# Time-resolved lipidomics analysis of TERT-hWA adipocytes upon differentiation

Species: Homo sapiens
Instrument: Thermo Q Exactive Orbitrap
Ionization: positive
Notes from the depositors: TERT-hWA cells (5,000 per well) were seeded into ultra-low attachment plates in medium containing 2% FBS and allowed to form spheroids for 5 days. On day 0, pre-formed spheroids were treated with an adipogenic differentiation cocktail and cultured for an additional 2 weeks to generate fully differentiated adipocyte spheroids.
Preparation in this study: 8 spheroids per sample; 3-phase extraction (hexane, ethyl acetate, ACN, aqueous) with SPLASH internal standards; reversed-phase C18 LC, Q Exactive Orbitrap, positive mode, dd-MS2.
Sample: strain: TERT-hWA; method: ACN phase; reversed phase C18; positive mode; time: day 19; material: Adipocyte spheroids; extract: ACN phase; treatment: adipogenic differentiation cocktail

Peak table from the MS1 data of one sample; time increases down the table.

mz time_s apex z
323.2211 81 8.5e4 -
350.2693 81 7.7e4 -
368.2801 81 6.9e4 -
358.2955 81 4.9e4 -
328.2849 81 4.0e4 -
386.2907 81 3.2e4 -
420.8120 81 2.7e4 -
271.2059 81 2.7e4 -
424.7666 81 2.0e4 -
352.2851 84 1.4e5 -
521.3281 84 1.3e5 -
543.3413 84 1.2e5 -
343.1320 84 1.0e5 -
337.2355 84 9.4e4 -
376.3063 84 7.2e4 -
356.2433 84 7.1e4 -
278.8937 84 5.9e4 -
345.2401 84 4.7e4 -
350.8223 84 3.9e4 -
374.2544 84 2.9e4 -
422.7699 84 2.9e4 -
331.2246 84 2.8e4 -
499.3150 87 9.8e4 -
287.2008 87 8.5e4 -
293.2103 87 7.5e4 -
332.2589 87 7.1e4 -
316.2850 87 6.8e4 -
477.3018 87 6.2e4 -
366.3010 87 3.7e4 -
346.2956 87 3.5e4 -
398.2908 87 2.7e4 -
466.2938 89 1.0e5 -
348.8255 89 6.3e4 -
310.2376 89 4.4e4 -
336.8519 89 2.7e4 -
360.1810 92 1.9e5 -
365.1365 92 1.5e5 -
384.2751 92 1.3e5 -
271.1156 92 5.5e4 -
291.1953 92 5.3e4 -
364.2848 92 5.1e4 -
537.1672 92 1.9e4 -
307.1886 95 1.2e5 -
618.3493 95 1.2e5 -
339.2170 95 1.2e5 -
271.1908 95 6.0e4 -
327.1576 95 5.8e4 -
337.2008 95 4.1e4 -
255.1785 95 2.7e4 -
321.2056 95 2.6e4 -
284.8384 95 1.8e4 -
358.3430 97 1.8e5 -
310.2745 97 1.5e5 -
330.2642 97 6.8e4 -
378.3220 97 5.7e4 -
390.3220 97 2.6e4 -
369.3479 100 1.2e5 -
415.1065 100 1.0e5 -
294.2430 100 9.4e4 -
251.2009 100 8.8e4 -
380.2235 100 7.8e4 -
398.1743 100 5.4e4 -
473.0655 100 3.8e4 -
364.3059 100 2.6e4 -
277.1627 100 2.3e4 -
314.1966 100 2.0e4 -
372.2749 103 1.2e5 -
425.1353 103 1.2e5 -
288.2537 103 1.1e5 -
371.2543 103 1.1e5 -
343.2593 103 1.0e5 -
477.0973 103 1.0e5 -
499.0796 103 7.6e4 -
664.4640 103 7.1e4 -
493.1230 103 7.1e4 -
403.2996 103 6.4e4 -
412.3066 103 6.0e4 -
483.0940 103 4.7e4 -
620.4379 105 9.7e4 -
314.3056 105 6.4e4 -
368.3164 105 5.6e4 -
286.2744 105 4.7e4 -
416.3378 105 2.5e4 -
339.2529 105 2.0e4 -
489.3582 108 1.7e5 -
507.3700 108 1.3e5 -
572.4380 108 9.1e4 -
616.4640 108 6.7e4 -
298.3472 108 5.3e4 -
414.8685 108 4.1e4 -
347.2560 108 3.9e4 -
334.2744 108 3.9e4 -
485.3569 111 1.7e5 2
306.8520 111 1.2e5 -
368.2928 111 1.1e5 -
576.4115 111 1.1e5 -
528.4116 111 9.2e4 -
289.2165 111 7.4e4 -
285.1313 111 3.1e4 -
273.2214 111 2.8e4 -
